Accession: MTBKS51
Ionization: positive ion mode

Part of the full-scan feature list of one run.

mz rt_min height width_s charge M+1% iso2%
654.214 16.78 4.5e1 4 - - -
704.708 16.78 4.2e1 5 - - -
359.242 16.78 4.1e1 4 - - -
195.122 16.78 3.6e1 6 - - -
620.603 16.79 1.2e2 6 - - -
507.452 16.79 1.1e2 31 - - -
636.633 16.79 1.0e2 3 - - -
565.542 16.79 9.8e1 4 - - -
496.477 16.79 9.5e1 7 - - -
599.512 16.79 9.0e1 7 - - -
549.511 16.79 8.9e1 5 - - -
492.438 16.79 8.7e1 7 - - -
476.408 16.79 6.8e1 8 - - -
663.478 16.79 6.5e1 7 - - -
668.592 16.79 5.9e1 4 - - -
336.293 16.79 4.1e1 11 - - -
510.404 16.79 3.9e1 4 - - -
182.192 16.79 3.2e1 4 - - -
383.338 16.79 3.2e1 4 - - -
628.539 16.79 1.2e2 12 - - -
560.511 16.79 1.1e2 9 - - -
582.593 16.79 1.0e2 7 - - -
589.524 16.79 1.0e2 8 - - -
459.349 16.79 9.3e1 4 - - -
479.428 16.79 9.2e1 4 - - -
532.471 16.79 9.1e1 10 - - -
439.390 16.79 8.1e1 16 - - -
102.087 16.79 7.4e1 10 - - -
832.243 16.79 4.7e1 8 - - -
417.324 16.79 3.3e1 3 - - -
588.544 16.80 1.0e2 11 - - -
455.381 16.80 9.6e1 6 - - -
411.364 16.80 7.9e1 7 - - -
641.550 16.80 7.7e1 4 - - -
707.493 16.80 5.3e1 5 - - -
576.542 16.81 1.2e2 11 - - -
650.647 16.81 9.7e1 13 - - -
664.660 16.81 8.7e1 4 - - -
703.570 16.81 8.6e1 6 - - -
659.537 16.81 8.3e1 8 - - -
627.538 16.81 7.8e1 4 - - -
644.610 16.81 6.7e1 4 - - -
680.700 16.81 5.3e1 5 - - -
693.613 16.81 5.1e1 5 - - -
467.344 16.81 4.5e1 6 - - -
553.450 16.81 4.4e1 4 - - -
487.382 16.82 1.1e2 12 - - -
509.473 16.82 9.8e1 17 - - -
621.583 16.82 8.3e1 3 - - -
598.507 16.82 7.9e1 4 - - -
661.507 16.82 7.1e1 5 - - -
215.126 16.82 4.1e1 15 - - -
625.641 16.82 3.6e1 10 - - -
522.491 16.83 1.2e2 21 - - -
613.512 16.83 1.1e2 6 - - -
557.450 16.83 1.1e2 8 - - -
366.318 16.83 1.0e2 13 - - -
313.235 16.83 7.9e1 18 - - -
728.595 16.83 7.4e1 9 - - -
486.393 16.83 6.4e1 4 - - -
630.480 16.83 5.1e1 4 - - -
697.593 16.83 5.1e1 6 - - -
733.565 16.83 4.6e1 7 - - -
389.279 16.83 4.2e1 4 - - -
406.333 16.83 3.9e1 6 - - -
587.488 16.84 1.2e2 11 - - -
554.561 16.84 9.0e1 4 - - -
473.363 16.84 8.6e1 6 - - -
354.286 16.84 6.2e1 11 - - -
678.688 16.84 5.6e1 9 - - -
512.521 16.84 5.3e1 5 - - -
681.675 16.84 3.5e1 3 - - -
537.498 16.84 1.1e2 3 - - -
596.606 16.84 1.1e2 5 - - -
547.488 16.84 1.1e2 7 - - -
616.472 16.84 1.1e2 10 - - -
478.426 16.84 7.8e1 8 - - -
788.615 16.84 6.4e1 12 - - -
582.483 16.84 6.1e1 3 - - -
488.402 16.84 5.7e1 4 - - -
500.403 16.84 5.7e1 5 - - -
407.336 16.84 5.7e1 10 - - -
420.358 16.84 4.6e1 11 - - -
761.586 16.84 3.4e1 4 - - -
534.490 16.85 1.2e2 6 - - -
520.477 16.85 1.1e2 15 - - -
626.537 16.85 9.5e1 5 - - -
501.407 16.85 8.9e1 6 - - -
503.424 16.85 8.3e1 5 - - -
453.411 16.85 7.6e1 5 - - -
685.574 16.85 7.2e1 14 - - -
425.368 16.85 7.2e1 5 - - -
583.608 16.85 5.6e1 7 - - -
460.370 16.85 5.0e1 7 - - -
704.535 16.85 3.7e1 4 - - -
389.285 16.85 3.3e1 9 - - -
557.462 16.86 1.2e2 4 - - -
575.500 16.86 1.1e2 5 - - -
534.498 16.86 1.1e2 6 - - -
505.446 16.86 9.9e1 7 - - -
530.446 16.86 8.6e1 4 - - -
689.547 16.86 7.3e1 4 - - -
581.479 16.86 6.8e1 4 - - -
399.301 16.86 6.5e1 3 - - -
421.351 16.86 6.2e1 22 - - -
495.358 16.86 5.7e1 5 - - -
569.576 16.86 4.9e1 5 - - -
472.390 16.86 3.9e1 5 - - -
355.294 16.86 3.7e1 6 - - -
354.289 16.87 6.0e1 6 - - -
514.426 16.87 6.0e1 5 - - -
597.615 16.87 5.3e1 5 - - -
789.620 16.87 3.7e1 4 - - -
322.295 16.87 3.5e1 3 - - -
593.547 16.88 1.3e2 5 - - -
477.410 16.88 1.0e2 4 - - -
499.406 16.88 9.5e1 6 - - -
541.443 16.88 8.0e1 9 - - -
381.326 16.88 6.6e1 12 - - -
745.607 16.88 5.5e1 4 - - -
601.503 16.89 1.2e2 5 - - -
508.482 16.89 1.0e2 5 - - -
569.477 16.89 1.0e2 4 - - -
630.588 16.89 9.7e1 12 - - -
607.592 16.89 7.5e1 2 - - -
669.577 16.89 6.7e1 4 - - -
706.715 16.89 4.3e1 4 - - -
754.627 16.89 4.3e1 3 - - -
709.607 16.89 4.1e1 6 - - -
555.572 16.89 3.7e1 5 - - -
546.478 16.90 1.0e2 4 - - -
452.397 16.90 1.0e2 11 - - -
864.276 16.90 4.8e1 3 1 74 -
406.342 16.90 4.6e1 4 - - -
355.287 16.90 4.2e1 4 - - -
853.244 16.90 4.0e1 4 - - -
182.192 16.90 3.1e1 6 - - -
618.587 16.90 1.3e2 16 - - -
512.413 16.90 1.2e2 9 - - -
563.520 16.90 1.1e2 10 - - -
513.423 16.90 1.0e2 6 - - -
519.462 16.90 8.9e1 3 - - -
595.495 16.90 8.0e1 7 - - -
512.512 16.90 8.0e1 4 - - -
575.517 16.90 7.6e1 4 - - -
486.387 16.90 6.3e1 4 - - -
349.288 16.90 3.9e1 5 - - -
444.350 16.90 3.5e1 3 - - -
706.616 16.90 3.5e1 4 - - -
702.543 16.91 1.2e2 16 - - -
646.617 16.91 9.8e1 7 - - -
598.521 16.91 8.9e1 6 - - -
515.424 16.91 8.7e1 8 - - -
583.508 16.91 8.3e1 3 - - -
530.451 16.91 7.2e1 4 - - -
408.356 16.91 6.9e1 7 - - -
611.628 16.91 4.0e1 3 - - -
866.261 16.91 3.1e1 3 - - -
634.609 16.92 1.2e2 16 - - -
393.316 16.92 1.2e2 33 - - -
527.432 16.92 1.1e2 8 - - -
493.440 16.92 1.1e2 9 - - -
533.473 16.92 8.9e1 10 - - -
851.260 16.92 8.9e1 5 1 86 -
368.307 16.92 5.8e1 6 - - -
535.489 16.93 1.0e2 6 - - -
581.578 16.93 9.3e1 14 - - -
544.462 16.93 9.0e1 5 - - -
664.647 16.93 8.6e1 4 - - -
217.104 16.93 6.7e1 9 - - -
832.253 16.93 6.2e1 6 - - -
833.247 16.93 5.7e1 8 - - -
756.634 16.93 5.1e1 10 - - -
639.644 16.93 4.6e1 4 - - -
649.477 16.93 3.6e1 4 - - -
521.474 16.94 1.0e2 7 - - -
519.452 16.94 9.9e1 10 - - -
558.482 16.94 9.2e1 6 - - -
644.606 16.94 9.0e1 8 - - -
492.441 16.94 8.4e1 5 - - -
439.384 16.94 8.1e1 5 - - -
519.142 16.94 7.2e1 5 - - -
712.625 16.94 6.9e1 5 - - -
429.320 16.94 6.8e1 13 - - -
490.419 16.94 6.4e1 4 - - -
354.285 16.94 6.3e1 4 - - -
446.344 16.94 6.3e1 6 - - -
557.091 16.94 5.4e1 5 - - -
382.326 16.94 4.4e1 5 - - -
520.142 16.94 4.3e1 3 - - -
358.264 16.94 3.9e1 15 - - -
603.534 16.95 1.2e2 5 - - -
591.557 16.95 1.1e2 5 - - -
437.378 16.95 1.0e2 10 - - -
540.161 16.95 9.2e1 6 - - -
551.188 16.95 7.1e1 4 - - -
497.392 16.95 7.0e1 7 - - -
497.477 16.95 5.5e1 5 - - -
725.590 16.95 5.4e1 2 - - -
690.678 16.95 5.3e1 7 - - -
661.638 16.95 4.4e1 3 - - -
383.327 16.95 3.8e1 7 - - -
636.624 16.95 1.2e2 4 - - -
550.188 16.95 9.7e1 5 - - -
461.380 16.95 9.0e1 7 - - -
676.646 16.95 8.3e1 15 - - -
470.450 16.95 5.8e1 7 - - -
711.607 16.95 5.3e1 10 - - -
652.673 16.95 5.1e1 3 - - -
651.655 16.95 4.9e1 9 - - -
552.179 16.95 4.6e1 4 - - -
518.460 16.96 8.4e1 6 - - -
655.550 16.96 8.0e1 5 - - -
367.314 16.96 5.8e1 7 - - -
834.244 16.96 5.0e1 19 - - -
498.495 16.96 4.6e1 3 - - -
511.494 16.97 5.7e1 5 - - -
195.124 16.97 3.8e1 11 - - -
760.597 16.97 3.8e1 3 - - -
648.627 16.98 1.2e2 17 - - -
589.505 16.98 1.1e2 3 - - -
577.390 16.98 4.8e1 5 - - -
555.568 16.98 4.3e1 2 - - -
650.634 16.99 1.0e2 7 - - -
612.186 16.99 1.0e2 12 1 43 -
789.476 16.99 8.9e1 4 - - -
738.482 16.99 7.6e1 3 - - -
408.361 16.99 7.1e1 7 - - -
743.452 16.99 6.2e1 3 - - -
630.486 16.99 6.0e1 5 - - -
490.432 16.99 5.7e1 5 - - -
583.589 16.99 5.4e1 3 - - -
588.414 16.99 4.0e1 5 - - -
537.500 17.00 1.2e2 6 - - -
549.504 17.00 1.1e2 6 - - -
790.602 17.00 6.9e1 9 - - -
832.244 17.00 5.2e1 8 - - -
434.370 17.00 3.9e1 7 - - -
215.126 17.00 3.8e1 6 - - -
182.189 17.00 3.8e1 9 - - -
511.386 17.00 3.6e1 4 - - -
436.384 17.01 7.4e1 4 - - -
553.541 17.01 6.9e1 3 - - -
644.505 17.01 6.3e1 5 - - -
605.545 17.02 1.3e2 3 - - -
560.509 17.02 1.0e2 9 - - -
540.547 17.02 8.1e1 3 - - -
525.511 17.02 7.7e1 8 - - -
833.249 17.02 4.5e1 4 - - -
472.382 17.02 3.7e1 4 - - -
660.635 17.03 8.4e1 18 - - -
554.449 17.03 6.1e1 4 - - -
598.608 17.03 4.9e1 4 - - -
577.530 17.04 1.2e2 16 - - -
533.472 17.04 1.2e2 5 - - -
517.431 17.04 1.1e2 14 - - -
477.407 17.04 1.1e2 19 - - -
531.456 17.04 1.1e2 4 - - -
504.429 17.04 7.7e1 4 - - -
476.408 17.04 7.1e1 13 - - -
486.395 17.04 6.8e1 8 - - -
409.356 17.04 5.0e1 12 - - -
752.685 17.04 3.6e1 3 - - -
473.366 17.05 1.1e2 24 - - -
568.470 17.05 1.0e2 18 - - -
406.325 17.05 9.3e1 4 - - -
425.375 17.05 9.1e1 44 - - -
553.441 17.05 7.5e1 5 - - -
193.158 17.05 7.0e1 3 - - -
609.517 17.05 6.4e1 4 - - -
149.023 17.05 6.1e1 14 - - -
627.533 17.06 1.0e2 5 - - -
746.578 17.06 9.6e1 21 - - -
671.570 17.06 8.5e1 15 - - -
381.318 17.06 7.1e1 14 - - -
596.489 17.06 7.0e1 5 - - -
497.382 17.06 6.2e1 3 - - -
674.499 17.06 6.0e1 7 - - -
250.176 17.06 5.8e1 4 - - -
569.578 17.06 5.6e1 6 - - -
175.147 17.06 5.0e1 4 - - -
906.739 17.06 4.9e1 7 - - -
527.426 17.06 1.3e2 5 - - -
568.567 17.06 1.3e2 5 - - -
509.470 17.06 1.2e2 36 - - -
544.460 17.06 1.0e2 2 - - -
415.302 17.06 1.0e2 36 1 33 -
501.401 17.06 9.2e1 11 - - -
464.405 17.06 8.4e1 13 - - -
435.365 17.06 8.2e1 33 - - -
439.395 17.06 8.0e1 10 - - -
512.511 17.06 7.9e1 6 - - -
697.603 17.06 7.8e1 8 - - -
460.366 17.06 6.7e1 7 - - -
226.177 17.06 6.5e1 4 - - -
384.345 17.06 6.4e1 5 - - -
751.529 17.06 5.7e1 7 - - -
789.633 17.06 4.0e1 5 - - -
631.546 17.07 1.3e2 4 - - -
452.398 17.07 1.2e2 9 - - -
451.394 17.07 1.2e2 31 - - -
554.550 17.07 1.2e2 20 - - -
569.475 17.07 1.1e2 13 - - -
641.551 17.07 1.1e2 10 - - -
515.422 17.07 1.1e2 6 - - -
599.514 17.07 1.1e2 9 - - -
668.602 17.07 1.0e2 11 - - -
453.404 17.07 9.1e1 13 - - -
597.503 17.07 9.0e1 12 - - -
407.333 17.07 8.6e1 13 - - -
394.337 17.07 8.5e1 17 - - -
674.656 17.07 8.3e1 8 - - -
729.616 17.07 7.3e1 4 - - -
525.418 17.07 6.6e1 10 - - -
433.355 17.07 6.5e1 6 - - -
920.724 17.07 6.4e1 7 1 74 -
413.274 17.07 5.7e1 4 - - -
740.630 17.07 5.5e1 3 - - -
754.648 17.07 5.4e1 3 - - -
834.635 17.07 4.6e1 6 - - -
493.434 17.08 1.2e2 11 - - -
712.618 17.08 9.6e1 6 - - -
655.560 17.08 9.4e1 3 - - -
476.414 17.08 9.0e1 12 - - -
609.605 17.08 8.9e1 11 - - -
659.615 17.08 6.6e1 9 - - -
597.605 17.08 6.2e1 6 - - -
772.618 17.08 4.8e1 7 - - -
568.576 17.09 1.3e2 15 - - -
480.427 17.09 1.2e2 6 - - -
437.382 17.09 1.0e2 5 - - -
499.397 17.09 1.0e2 17 - - -
598.507 17.09 9.8e1 6 - - -
688.658 17.09 8.1e1 10 - - -
436.379 17.09 8.0e1 15 - - -
692.685 17.09 7.2e1 4 - - -
653.531 17.09 7.1e1 5 - - -
500.407 17.09 6.7e1 6 - - -
760.580 17.09 6.0e1 5 - - -
377.312 17.09 5.8e1 6 - - -
733.553 17.09 5.3e1 5 - - -
583.600 17.09 5.1e1 17 - - -
470.376 17.09 4.6e1 3 - - -
481.432 17.10 1.2e2 5 - - -
616.471 17.10 1.1e2 17 - - -
518.453 17.10 1.1e2 21 - - -
664.668 17.10 1.1e2 8 - - -
553.532 17.10 1.1e2 11 - - -
415.295 17.10 1.0e2 5 - - -
447.360 17.10 9.9e1 21 - - -
541.449 17.10 9.6e1 7 - - -
450.393 17.10 9.1e1 9 - - -
502.418 17.10 8.1e1 5 - - -
426.386 17.10 6.1e1 9 - - -
707.500 17.10 5.0e1 6 - - -
251.185 17.10 3.6e1 6 - - -
506.451 17.11 1.1e2 6 - - -
492.441 17.11 1.1e2 13 - - -
654.600 17.11 1.0e2 5 - - -
647.622 17.11 1.0e2 9 - - -
698.601 17.11 1.0e2 4 - - -
516.432 17.11 9.0e1 12 - - -
399.312 17.11 8.2e1 4 - - -
422.364 17.11 8.2e1 9 - - -
470.454 17.11 6.9e1 3 - - -
537.164 17.11 6.4e1 5 - - -
788.611 17.11 5.8e1 6 - - -
741.617 17.11 5.4e1 6 - - -
789.604 17.11 5.2e1 3 - - -
558.488 17.11 1.1e2 4 - - -
496.481 17.11 9.8e1 7 - - -
540.551 17.11 8.3e1 5 - - -
411.356 17.11 8.0e1 17 - - -
696.611 17.11 7.4e1 7 - - -
471.365 17.11 7.0e1 30 - - -
486.387 17.11 6.7e1 7 - - -
706.697 17.11 6.4e1 10 - - -
349.291 17.11 5.0e1 10 - - -
498.510 17.11 4.3e1 7 - - -
555.569 17.11 4.2e1 13 - - -
467.420 17.12 1.0e2 19 - - -
429.322 17.12 9.9e1 8 - - -
703.548 17.12 9.7e1 19 - - -
698.615 17.12 9.7e1 6 - - -
658.620 17.12 8.0e1 7 - - -
697.587 17.12 7.9e1 5 - - -
716.562 17.12 6.6e1 7 - - -
385.289 17.12 5.5e1 3 - - -
833.250 17.12 4.7e1 9 - - -
413.383 17.12 3.7e1 4 - - -
642.560 17.13 1.3e2 16 - - -
505.434 17.13 1.3e2 8 - - -
682.605 17.13 9.2e1 7 - - -
701.566 17.13 9.1e1 5 - - -
617.568 17.13 8.8e1 5 - - -
488.393 17.13 8.2e1 15 - - -
726.650 17.13 6.3e1 4 - - -
717.551 17.13 5.9e1 5 - - -
539.439 17.13 5.5e1 4 - - -
444.347 17.13 5.5e1 8 - - -
